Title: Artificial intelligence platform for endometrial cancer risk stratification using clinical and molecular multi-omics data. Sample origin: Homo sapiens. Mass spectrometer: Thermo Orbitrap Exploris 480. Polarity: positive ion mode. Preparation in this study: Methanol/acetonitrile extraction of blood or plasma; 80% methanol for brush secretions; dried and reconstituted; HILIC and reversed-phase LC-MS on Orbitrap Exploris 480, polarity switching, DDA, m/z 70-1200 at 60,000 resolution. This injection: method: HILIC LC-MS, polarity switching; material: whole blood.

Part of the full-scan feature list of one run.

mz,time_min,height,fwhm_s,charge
584.263,0.93,2.9e6,8,-
263.237,0.93,2.0e6,9,-
227.212,0.93,1.8e6,3,-
210.185,0.93,1.7e6,3,-
223.169,0.93,1.1e6,38,-
586.504,0.93,7.8e5,7,-
636.468,0.93,6.9e5,7,-
485.356,0.93,5.7e5,7,-
206.982,0.93,5.2e5,5,-
242.248,0.94,3.3e6,4,1
585.269,0.94,3.1e6,7,1
173.078,0.94,2.2e6,13,-
344.262,0.94,1.1e6,4,-
258.280,0.94,8.7e5,3,-
429.336,0.94,8.7e5,36,-
79.021,0.94,5.3e5,5,-
299.139,0.95,6.1e6,7,1
89.060,0.95,3.1e6,14,-
683.474,0.95,2.3e6,4,2
151.097,0.95,2.1e6,11,-
299.258,0.95,1.7e6,9,-
245.227,0.95,1.2e6,9,-
122.081,0.95,9.1e5,38,-
448.350,0.95,5.6e5,8,-
283.175,0.96,5.7e6,18,-
125.107,0.96,4.1e6,9,-
330.337,0.96,2.8e6,6,1
573.451,0.96,2.6e6,38,1
181.072,0.96,2.5e6,14,-
529.425,0.96,1.4e6,8,1
221.092,0.96,1.2e6,38,-
507.368,0.96,1.1e6,5,-
563.214,0.96,1.0e6,5,1
551.467,0.96,9.5e5,8,-
504.413,0.96,9.1e5,34,-
465.357,0.96,8.4e5,10,1
311.222,0.96,6.9e5,4,-
665.245,0.96,6.8e5,13,-
476.381,0.96,6.1e5,11,-
463.378,0.96,6.1e5,38,-
